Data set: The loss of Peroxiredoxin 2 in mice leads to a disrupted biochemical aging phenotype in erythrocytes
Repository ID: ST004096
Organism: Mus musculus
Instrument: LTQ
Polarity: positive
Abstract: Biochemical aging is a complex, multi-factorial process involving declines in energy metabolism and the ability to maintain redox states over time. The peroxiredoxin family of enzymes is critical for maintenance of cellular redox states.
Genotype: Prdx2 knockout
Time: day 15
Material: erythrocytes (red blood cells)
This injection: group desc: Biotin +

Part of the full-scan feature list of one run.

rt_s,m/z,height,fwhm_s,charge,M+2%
297,331.1,3.1e4,5,-,-
297,518.3,2.3e4,2,-,-
297,361.2,2.1e4,4,-,-
297,449.3,1.7e4,2,-,-
297,679.5,1.0e4,5,-,-
297,689.9,9.5e3,3,-,-
297,495.1,9.4e3,7,-,-
298,330.1,6.1e4,2,-,-
298,352.2,4.4e4,2,-,-
298,389.2,4.2e4,2,-,-
298,351.2,4.0e4,2,-,-
298,353.4,3.6e4,3,-,-
298,452.3,2.3e4,3,-,-
298,895.8,2.1e4,3,-,-
298,674.6,1.4e4,3,-,-
298,374.2,1.4e4,5,-,-
298,444.2,1.2e4,4,-,-
298,546.0,7.8e3,3,-,-
298,461.3,7.3e3,6,-,-
298,620.5,7.1e3,5,-,-
298,388.0,4.3e4,4,-,-
298,972.2,1.7e4,2,-,-
298,477.4,1.3e4,5,-,-
298,631.3,8.9e3,4,-,-
298,634.3,8.3e3,6,-,-
298,593.4,7.9e3,3,-,-
298,746.2,7.5e3,5,-,-
299,160.3,2.7e4,8,-,-
299,544.2,1.7e4,5,-,-
299,836.3,1.6e4,3,-,-
299,890.1,1.3e4,3,-,-
299,467.2,8.6e3,12,-,-
299,534.5,7.1e3,4,-,-
299,394.5,7.0e4,3,-,-
299,412.2,3.4e4,6,-,-
299,362.1,2.4e4,4,-,-
299,607.4,2.0e4,8,-,-
299,677.5,7.9e3,4,-,-
300,500.3,2.6e4,3,1,-
300,576.3,2.1e4,3,-,-
300,507.4,1.2e4,6,-,-
300,527.2,1.1e4,8,-,-
300,792.4,8.2e3,3,-,-
300,505.4,2.6e4,4,-,-
300,523.1,2.1e4,2,-,-
300,506.4,1.9e4,3,-,-
300,927.5,1.9e4,4,-,-
300,524.1,1.7e4,4,-,-
300,541.6,1.0e4,4,-,-
300,568.4,8.7e3,6,-,-
300,509.1,7.9e3,6,-,-
300,648.3,7.7e3,4,-,-
300,683.1,7.6e3,3,-,-
300,311.2,5.7e4,2,-,-
300,606.3,4.1e4,7,-,-
300,328.1,3.2e4,3,-,-
300,983.1,2.8e4,3,-,-
300,242.2,2.3e4,8,-,-
300,447.2,1.1e4,6,-,-
300,676.3,1.1e4,3,-,-
300,521.2,1.1e4,5,-,-
300,567.0,1.0e4,3,-,-
300,519.3,1.0e4,5,-,-
300,632.3,1.0e4,3,-,-
300,494.0,9.7e3,4,-,-
300,572.4,9.6e3,4,-,-
300,658.2,9.4e3,3,-,-
301,512.2,2.9e4,2,1,-
301,465.1,2.1e4,1,-,-
301,777.3,1.7e4,3,-,-
301,702.3,1.5e4,2,-,-
301,531.4,8.7e3,3,-,-
301,437.2,3.2e4,2,-,-
301,347.2,2.7e4,3,-,-
301,517.3,2.5e4,2,-,-
301,600.4,2.3e4,3,-,-
301,353.3,2.0e4,6,-,-
301,642.3,1.5e4,6,-,-
301,675.2,1.2e4,3,-,-
301,952.7,9.7e3,3,-,-
301,574.6,9.6e3,2,-,-
301,585.1,8.0e3,2,-,-
301,108.2,7.2e3,13,-,-
302,434.2,2.5e4,2,-,-
302,523.7,1.4e4,4,-,-
302,858.3,8.8e3,6,-,-
302,450.9,7.5e3,6,-,-
302,508.4,7.5e3,5,-,-
302,253.2,6.6e4,2,-,-
302,103.2,3.3e4,99,-,-
302,465.4,1.9e4,2,-,-
302,409.1,1.9e4,4,-,-
302,458.2,1.5e4,2,-,-
302,462.3,9.3e3,7,-,-
303,570.5,2.9e4,3,-,-
303,608.3,2.0e4,3,-,-
303,480.3,1.8e4,2,-,-
303,837.2,1.6e4,6,-,-
303,430.3,1.3e4,8,-,-
303,678.1,1.2e4,3,-,-
303,715.8,1.2e4,3,-,-
303,456.3,1.1e4,6,-,-
303,491.3,1.0e4,3,-,-
303,535.6,1.0e4,4,-,-
303,735.0,7.4e3,3,-,-
303,685.2,7.3e3,5,-,-
303,610.1,7.1e3,5,-,-
303,161.0,5.6e4,74,-,-
303,326.5,5.5e4,2,-,-
303,690.3,4.4e4,2,-,-
303,528.2,2.7e4,12,-,-
303,732.4,1.3e4,6,-,-
303,583.1,7.7e3,2,-,-
303,605.4,5.1e4,3,-,-
303,556.2,4.9e4,3,-,-
303,600.2,4.3e4,3,1,-
303,649.4,4.1e4,2,-,-
303,281.2,3.7e4,3,-,-
303,644.3,3.4e4,3,-,-
303,307.1,3.0e4,9,-,-
303,693.4,2.3e4,3,1,-
303,687.1,1.7e4,4,-,-
303,624.3,1.3e4,9,-,-
303,604.4,9.5e3,3,-,-
303,671.1,8.5e3,3,-,-
303,107.1,8.3e3,10,-,-
303,539.0,7.5e3,3,-,-
304,398.3,4.4e4,2,-,-
304,263.3,4.2e4,3,-,-
304,561.4,3.5e4,4,-,-
304,214.2,3.3e4,7,-,-
304,687.6,1.7e4,3,-,-
304,728.9,1.1e4,5,-,-
304,132.2,1.0e4,17,-,-
304,284.2,5.7e4,2,-,-
304,378.3,3.1e4,3,-,-
304,971.2,2.8e4,5,-,-
304,688.4,2.0e4,4,-,-
304,366.2,2.0e4,10,-,-
304,647.3,1.2e4,4,-,-
304,571.4,1.2e4,5,-,-
304,549.4,9.9e3,2,-,-
305,285.2,4.3e4,3,-,-
305,237.2,4.2e4,4,-,-
305,294.2,3.5e4,2,-,-
305,686.1,2.4e4,4,-,-
305,557.3,2.2e4,3,-,-
305,546.1,2.1e4,2,-,-
305,559.3,1.9e4,5,-,-
305,569.2,1.7e4,4,-,-
305,695.4,1.6e4,4,-,-
305,964.0,1.6e4,2,-,-
305,113.2,1.5e4,14,-,-
305,696.3,1.5e4,4,-,-
305,594.5,1.2e4,2,-,-
305,646.4,9.7e3,3,-,-
305,463.4,8.6e3,2,-,-
305,286.0,4.5e4,4,-,-
305,287.0,3.5e4,4,-,-
305,860.0,2.2e4,4,1,-
305,741.8,1.6e4,2,-,-
305,572.3,1.3e4,9,-,-
305,504.5,1.3e4,2,-,-
305,656.4,1.2e4,4,-,-
305,406.3,1.2e4,5,-,-
305,719.3,1.1e4,4,-,-
305,537.1,1.1e4,3,-,-
305,154.3,1.1e4,3,-,-
305,519.1,9.7e3,5,-,-
305,454.0,6.2e4,5,-,-
305,372.4,5.6e4,2,-,-
305,850.3,5.0e4,2,-,-
305,853.7,3.9e4,3,-,-
305,830.4,3.7e4,3,-,-
305,586.1,3.6e4,2,-,-
305,547.5,3.2e4,5,-,-
305,672.6,1.8e4,2,-,-
305,691.5,1.6e4,4,-,-
305,515.1,1.5e4,4,-,-
305,832.5,1.4e4,4,-,-
305,781.4,1.2e4,5,-,-
305,444.5,9.3e3,4,-,-
305,634.3,8.1e3,3,-,-
306,854.8,5.9e4,1,-,-
306,847.6,5.0e4,2,-,-
306,558.3,4.1e4,3,-,-
306,852.9,3.8e4,2,-,-
306,854.0,3.7e4,3,-,-
306,453.2,3.4e4,7,-,-
306,525.1,2.1e4,3,-,-
306,517.2,2.0e4,7,-,-
306,362.3,2.0e4,5,-,-
306,751.7,1.7e4,2,-,-
306,675.6,1.7e4,3,-,-
306,717.3,1.7e4,3,-,-
306,631.2,1.3e4,4,-,-
306,740.3,1.2e4,4,-,-
306,813.4,6.6e4,2,1,-
306,563.4,3.3e4,2,-,-
306,425.2,2.4e4,5,-,-
